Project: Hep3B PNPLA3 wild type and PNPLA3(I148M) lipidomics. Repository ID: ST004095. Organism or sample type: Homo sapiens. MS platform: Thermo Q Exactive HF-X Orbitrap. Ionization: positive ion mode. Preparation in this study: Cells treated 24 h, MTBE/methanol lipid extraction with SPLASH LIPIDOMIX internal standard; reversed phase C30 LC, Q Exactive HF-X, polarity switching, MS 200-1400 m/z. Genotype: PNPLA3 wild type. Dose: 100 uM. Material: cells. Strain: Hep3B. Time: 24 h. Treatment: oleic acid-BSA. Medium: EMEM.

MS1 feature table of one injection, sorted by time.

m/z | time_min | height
1493.0208 | 18.80 | 3.9e6
846.6951 | 18.80 | 1.2e6
802.7642 | 18.80 | 1.1e6
790.7608 | 18.82 | 1.6e6
881.7201 | 18.82 | 1.0e6
948.7663 | 18.82 | 8.2e5
926.7853 | 18.82 | 6.8e5
776.7484 | 18.82 | 6.2e5
959.7438 | 18.82 | 5.9e5
897.6938 | 18.83 | 5.3e6
1426.9817 | 18.83 | 3.9e6
913.6678 | 18.83 | 1.8e6
928.7706 | 18.83 | 1.6e6
954.7884 | 18.83 | 1.6e6
573.4873 | 18.83 | 1.1e6
922.8304 | 18.83 | 6.6e5
858.6915 | 18.83 | 5.7e5
1425.3909 | 18.83 | 5.6e5
883.7333 | 18.83 | 5.3e5
866.7783 | 18.85 | 2.1e6
893.7953 | 18.85 | 2.1e6
854.7237 | 18.85 | 1.7e6
909.7471 | 18.85 | 5.8e5
840.7630 | 18.85 | 5.1e5
995.7833 | 18.86 | 1.4e6
682.6140 | 18.86 | 1.0e6
828.7091 | 18.86 | 8.0e5
989.6984 | 18.86 | 5.9e5
973.7262 | 18.88 | 1.7e6
947.7093 | 18.89 | 1.4e6
1404.9893 | 18.89 | 1.2e6
488.4823 | 18.89 | 5.8e5
1451.9930 | 18.91 | 3.3e6
923.7096 | 18.91 | 1.9e6
1473.9705 | 18.91 | 1.8e6
599.5028 | 18.91 | 9.8e5
964.7952 | 18.91 | 8.9e5
938.7802 | 18.91 | 8.3e5
939.6830 | 18.91 | 7.1e5
994.7852 | 18.91 | 6.4e5
804.7106 | 18.92 | 3.9e6
871.6786 | 18.92 | 1.4e6
809.6621 | 18.92 | 8.2e5
994.8410 | 18.92 | 7.0e5
1413.9769 | 18.94 | 5.3e5
921.8272 | 18.96 | 1.9e6
968.8232 | 18.96 | 1.4e6
947.8387 | 18.96 | 7.2e5
256.2632 | 18.96 | 5.6e5
1431.0051 | 18.97 | 3.2e6
894.8086 | 18.97 | 2.2e6
821.6624 | 18.98 | 6.0e6
837.6366 | 18.98 | 1.6e6
896.7108 | 18.98 | 8.8e5
578.5217 | 18.98 | 7.1e5
940.8805 | 18.98 | 5.4e5
800.6837 | 18.98 | 5.3e5
847.6774 | 19.00 | 7.4e6
790.6917 | 19.00 | 5.5e6
863.6514 | 19.00 | 2.6e6
898.7537 | 19.00 | 1.8e6
795.6465 | 19.00 | 1.0e6
1498.0484 | 19.00 | 6.9e5
1495.0363 | 19.01 | 4.3e6
367.3355 | 19.03 | 1.4e6
835.6774 | 19.03 | 5.1e5
286.2373 | 19.03 | 5.1e5
1457.0206 | 19.04 | 3.2e6
993.8323 | 19.04 | 8.1e5
992.8282 | 19.04 | 7.9e5
1366.9738 | 19.04 | 6.6e5
787.6219 | 19.06 | 3.4e6
949.7252 | 19.06 | 1.4e6
1546.3212 | 19.06 | 1.0e6
682.6143 | 19.06 | 8.2e5
760.6749 | 19.06 | 6.6e5
878.8163 | 19.06 | 5.2e5
495.4405 | 19.07 | 4.5e6
822.7164 | 19.07 | 3.6e6
467.4092 | 19.07 | 3.3e6
369.3512 | 19.07 | 2.3e6
1021.7967 | 19.07 | 9.6e5
835.7564 | 19.07 | 9.4e5
1572.3351 | 19.07 | 8.0e5
965.6989 | 19.07 | 7.4e5
703.5393 | 19.07 | 7.4e5
297.2420 | 19.07 | 6.7e5
1439.9972 | 19.07 | 6.6e5
807.7208 | 19.07 | 6.1e5
813.6367 | 19.09 | 5.1e6
493.4246 | 19.09 | 5.1e6
848.7324 | 19.09 | 4.2e6
1392.9889 | 19.09 | 3.1e6
523.4726 | 19.09 | 1.7e6
1541.3645 | 19.09 | 1.5e6
808.7386 | 19.09 | 1.5e6
1567.3798 | 19.09 | 1.3e6
1515.3481 | 19.09 | 1.2e6
802.7640 | 19.09 | 1.1e6
999.7417 | 19.09 | 9.8e5
946.8357 | 19.09 | 9.4e5
724.6816 | 19.09 | 8.2e5
1520.3054 | 19.09 | 7.0e5
520.5083 | 19.10 | 3.0e6
750.6960 | 19.10 | 2.9e6
904.8309 | 19.10 | 8.8e5
776.7491 | 19.10 | 8.5e5
789.6230 | 19.10 | 7.5e5
339.2889 | 19.10 | 7.2e5
786.2244 | 19.10 | 6.2e5
799.2698 | 19.10 | 5.7e5
1367.9773 | 19.10 | 5.6e5
974.7277 | 19.10 | 5.1e5
279.2314 | 19.10 | 5.0e5
892.7952 | 19.12 | 4.5e6
778.7636 | 19.12 | 1.3e6
944.8216 | 19.12 | 8.3e5
1375.9641 | 19.12 | 7.4e5
974.7830 | 19.12 | 5.4e5
1000.7982 | 19.12 | 5.3e5
804.7787 | 19.13 | 6.5e6
906.7539 | 19.13 | 3.8e6
1423.9586 | 19.13 | 1.2e6
975.7377 | 19.13 | 7.4e5
801.6909 | 19.13 | 6.4e5
1598.3514 | 19.13 | 6.0e5
830.7241 | 19.15 | 3.9e6
1401.9784 | 19.15 | 2.4e6
1484.0396 | 19.15 | 7.5e5
811.9195 | 19.15 | 5.7e5
874.7489 | 19.16 | 3.3e6
840.6556 | 19.16 | 2.5e6
518.4928 | 19.16 | 1.3e6
910.7824 | 19.16 | 8.3e5
790.5886 | 19.16 | 7.3e5
239.1486 | 19.16 | 5.3e5
1445.9166 | 19.16 | 5.1e5
873.6929 | 19.18 | 6.9e6
1427.9935 | 19.18 | 5.8e6
547.4715 | 19.18 | 5.5e6
889.6672 | 19.18 | 2.6e6
1450.9782 | 19.18 | 2.2e6
925.7702 | 19.18 | 1.4e6
883.7555 | 19.18 | 9.3e5
847.6776 | 19.19 | 2.7e6
882.7582 | 19.19 | 9.3e5
947.8421 | 19.19 | 7.6e5
1674.3798 | 19.19 | 7.4e5
623.5024 | 19.19 | 7.1e5
1595.4030 | 19.19 | 6.7e5
950.7794 | 19.21 | 2.5e6
1449.0347 | 19.21 | 1.7e6
932.7695 | 19.21 | 1.5e6
1669.4274 | 19.21 | 1.1e6
1619.4099 | 19.21 | 9.9e5
1643.4111 | 19.21 | 6.6e5
915.6833 | 19.22 | 3.6e6
1449.9710 | 19.22 | 2.5e6
573.4871 | 19.22 | 2.2e6
550.4907 | 19.22 | 2.0e6
936.7992 | 19.22 | 1.0e6
841.6556 | 19.22 | 9.2e5
1593.3954 | 19.22 | 9.1e5
787.6062 | 19.22 | 8.0e5
1701.4012 | 19.22 | 8.0e5
1695.4432 | 19.22 | 7.1e5
824.6813 | 19.24 | 7.1e6
576.5062 | 19.24 | 2.8e6
875.7518 | 19.24 | 2.0e6
411.3617 | 19.24 | 8.1e5
468.3892 | 19.24 | 7.5e5
595.4713 | 19.24 | 6.2e5
524.4753 | 19.24 | 5.2e5
839.6516 | 19.25 | 4.1e6
519.4402 | 19.25 | 3.5e6
1475.9865 | 19.25 | 2.1e6
754.6912 | 19.25 | 1.5e6
860.7700 | 19.25 | 1.2e6
1624.3698 | 19.25 | 6.3e5
400.3207 | 19.25 | 5.2e5
1454.0092 | 19.27 | 5.1e6
724.6802 | 19.27 | 2.1e6
1681.4082 | 19.27 | 1.3e6
1594.3980 | 19.27 | 1.1e6
645.4894 | 19.27 | 8.9e5
504.0405 | 19.27 | 7.3e5
577.4243 | 19.27 | 6.6e5
645.6287 | 19.27 | 5.5e5
936.7415 | 19.28 | 3.4e6
901.6466 | 19.28 | 2.3e6
781.6124 | 19.28 | 1.5e6
671.5027 | 19.28 | 1.4e6
535.3777 | 19.28 | 1.3e6
603.4404 | 19.28 | 1.3e6
399.2517 | 19.28 | 1.2e6
467.3151 | 19.28 | 1.1e6
713.5492 | 19.28 | 9.9e5
441.2993 | 19.28 | 8.4e5
591.4401 | 19.28 | 8.1e5
509.3619 | 19.28 | 7.3e5
455.3145 | 19.28 | 7.0e5
420.3318 | 19.28 | 5.1e5
601.5184 | 19.30 | 3.1e6
975.7407 | 19.30 | 2.9e6
1250.1343 | 19.30 | 1.4e6
991.7143 | 19.30 | 1.2e6
958.7851 | 19.30 | 1.2e6
739.5670 | 19.30 | 1.0e6
1267.1533 | 19.30 | 8.4e5
659.5108 | 19.30 | 7.8e5
551.5012 | 19.30 | 6.4e5
256.2630 | 19.30 | 5.4e5
945.8227 | 19.31 | 1.8e6
1708.4275 | 19.31 | 6.4e5
1026.8114 | 19.31 | 5.6e5
856.7383 | 19.32 | 5.2e6
1434.0237 | 19.32 | 1.9e6
949.7250 | 19.32 | 1.6e6
1023.8159 | 19.32 | 1.4e6
1001.7548 | 19.32 | 1.3e6
860.7316 | 19.32 | 7.1e5
965.6986 | 19.32 | 6.9e5
861.6939 | 19.32 | 5.3e5
866.7782 | 19.34 | 1.2e6
1022.8138 | 19.34 | 1.0e6
1565.4109 | 19.34 | 9.0e5
679.6341 | 19.34 | 7.6e5
1239.1297 | 19.34 | 5.1e5
865.6663 | 19.35 | 3.7e6
811.6773 | 19.35 | 3.2e6
900.7649 | 19.35 | 3.1e6
759.6720 | 19.35 | 1.7e6
545.4559 | 19.35 | 1.6e6
886.7446 | 19.35 | 1.4e6
730.6613 | 19.35 | 1.4e6
599.5022 | 19.35 | 1.4e6
282.2787 | 19.35 | 1.0e6
234.0969 | 19.35 | 9.1e5
1266.1310 | 19.35 | 6.9e5
851.9596 | 19.35 | 6.2e5
837.6065 | 19.35 | 6.1e5
968.8277 | 19.35 | 6.0e5
915.6838 | 19.37 | 4.2e6
1497.0503 | 19.37 | 3.1e6
1433.0203 | 19.37 | 2.6e6
848.7539 | 19.37 | 1.4e6
827.6511 | 19.37 | 9.4e5
1222.1052 | 19.37 | 6.4e5
950.7797 | 19.39 | 3.3e6
785.6623 | 19.39 | 2.7e6
603.5338 | 19.39 | 1.8e6
862.7464 | 19.39 | 1.5e6
535.4715 | 19.39 | 1.4e6
836.7318 | 19.39 | 8.3e5
878.7290 | 19.39 | 8.1e5
800.7159 | 19.39 | 8.0e5
1671.4446 | 19.39 | 7.4e5
801.6360 | 19.39 | 7.1e5
1645.4285 | 19.39 | 6.0e5
408.3679 | 19.39 | 5.7e5
754.6914 | 19.40 | 5.1e6
873.6931 | 19.40 | 3.6e6
274.2738 | 19.40 | 2.7e6
937.7808 | 19.40 | 2.1e6
1747.4752 | 19.40 | 1.8e6
523.4715 | 19.40 | 1.6e6
889.6659 | 19.40 | 1.5e6
1771.4735 | 19.40 | 9.9e5
1696.4475 | 19.40 | 9.5e5
903.8201 | 19.40 | 8.8e5
536.4749 | 19.40 | 7.8e5
818.6759 | 19.40 | 7.7e5
1684.4443 | 19.40 | 6.5e5
902.6278 | 19.40 | 5.3e5
912.7692 | 19.41 | 1.2e6
507.4403 | 19.41 | 1.2e6
1721.4612 | 19.41 | 1.1e6
912.6546 | 19.41 | 9.2e5
913.6454 | 19.41 | 6.9e5
1634.4316 | 19.41 | 5.9e5
976.7941 | 19.43 | 5.9e6
1459.0357 | 19.43 | 3.3e6
962.8140 | 19.43 | 2.1e6
649.5185 | 19.43 | 1.6e6
1798.4928 | 19.43 | 1.6e6
621.4872 | 19.43 | 1.5e6
778.7646 | 19.43 | 1.4e6
1823.5085 | 19.43 | 1.3e6
561.4870 | 19.43 | 1.2e6
928.9911 | 19.43 | 1.0e6
394.3524 | 19.43 | 1.0e6
1797.4889 | 19.43 | 8.7e5
1005.8559 | 19.43 | 8.0e5
760.6733 | 19.43 | 7.2e5
230.1945 | 19.43 | 7.2e5
230.1881 | 19.43 | 7.0e5
212.1488 | 19.43 | 6.3e5
623.5014 | 19.43 | 6.2e5
734.5665 | 19.43 | 6.1e5
1442.0058 | 19.43 | 5.8e5
961.7957 | 19.44 | 1.0e6
747.6625 | 19.44 | 8.6e5
230.1235 | 19.44 | 5.9e5
211.1326 | 19.44 | 5.5e5
214.3949 | 19.46 | 1.4e6
352.2453 | 19.46 | 9.0e5
716.5516 | 19.46 | 5.3e5
797.7406 | 19.47 | 1.8e6
951.7399 | 19.49 | 7.2e6
996.7999 | 19.49 | 4.0e6
967.7136 | 19.49 | 3.1e6
1002.8102 | 19.49 | 1.5e6
1023.8202 | 19.49 | 1.0e6
913.7251 | 19.49 | 9.9e5
1548.3861 | 19.49 | 8.4e5
726.6908 | 19.49 | 7.5e5
947.9042 | 19.49 | 6.7e5
959.7891 | 19.49 | 6.6e5
988.8320 | 19.49 | 5.7e5
420.3179 | 19.49 | 5.3e5
566.5690 | 19.49 | 5.2e5
314.3243 | 19.49 | 5.1e5
837.6931 | 19.50 | 3.8e6
888.7631 | 19.50 | 2.2e6
369.3511 | 19.50 | 2.2e6
1565.4128 | 19.50 | 2.1e6
969.8350 | 19.50 | 1.5e6
887.7078 | 19.50 | 1.4e6
853.6672 | 19.50 | 1.2e6
516.5135 | 19.50 | 1.2e6
338.3411 | 19.50 | 1.0e6
512.3003 | 19.50 | 8.3e5
915.7809 | 19.50 | 7.7e5
1486.0534 | 19.50 | 7.2e5
903.8195 | 19.50 | 5.8e5
533.4556 | 19.50 | 5.7e5
563.5030 | 19.50 | 5.5e5
226.9512 | 19.50 | 5.2e5
1395.0053 | 19.52 | 2.2e6
951.8833 | 19.52 | 1.6e6
931.9156 | 19.52 | 8.7e5
993.7294 | 19.52 | 8.6e5
1028.8282 | 19.52 | 5.3e5
968.9179 | 19.53 | 2.2e6
977.7550 | 19.53 | 2.2e6
863.7092 | 19.53 | 1.9e6
1451.9886 | 19.53 | 1.5e6
882.8070 | 19.53 | 9.0e5
1425.9745 | 19.53 | 6.4e5
970.7850 | 19.55 | 2.7e6
718.6454 | 19.55 | 2.6e6
383.3303 | 19.55 | 1.4e6
1403.9945 | 19.55 | 1.3e6
313.1429 | 19.55 | 6.8e5
984.8015 | 19.55 | 5.8e5
986.8839 | 19.56 | 6.3e5
926.7802 | 19.58 | 5.8e6
1251.1381 | 19.58 | 1.4e6
1267.1585 | 19.58 | 1.3e6
891.6830 | 19.59 | 5.7e6
1430.0089 | 19.59 | 3.4e6
912.8013 | 19.59 | 2.3e6
571.4723 | 19.59 | 2.2e6
1723.4743 | 19.59 | 1.8e6
863.2918 | 19.59 | 8.5e5
1026.8338 | 19.59 | 7.3e5
217.6845 | 19.59 | 6.9e5
917.6978 | 19.61 | 6.7e6
952.7956 | 19.61 | 6.2e6
665.5977 | 19.61 | 4.4e6
699.6029 | 19.61 | 3.2e6
1749.4916 | 19.61 | 2.9e6
1775.5050 | 19.61 | 2.4e6
597.4872 | 19.61 | 2.3e6
938.8166 | 19.61 | 1.7e6
1478.0072 | 19.61 | 1.5e6
1755.4501 | 19.61 | 1.3e6
968.8809 | 19.61 | 1.1e6
878.3153 | 19.61 | 1.0e6
663.6392 | 19.61 | 9.7e5
1729.4317 | 19.61 | 8.5e5
224.1880 | 19.61 | 8.2e5
1780.4613 | 19.61 | 7.2e5
927.7397 | 19.62 | 7.4e6
1456.0238 | 19.62 | 3.1e6
943.7146 | 19.62 | 2.5e6
879.7428 | 19.62 | 2.3e6
1801.5190 | 19.62 | 2.1e6
625.5181 | 19.62 | 1.5e6
888.9684 | 19.62 | 1.1e6
904.6724 | 19.62 | 1.0e6
978.8098 | 19.64 | 2.1e6
651.5340 | 19.64 | 1.7e6
929.7470 | 19.64 | 1.7e6
1499.0590 | 19.64 | 1.5e6
946.8372 | 19.64 | 1.1e6
384.3254 | 19.64 | 1.1e6
841.6674 | 19.65 | 5.9e6
1699.4746 | 19.65 | 4.8e6
1673.4582 | 19.65 | 4.2e6
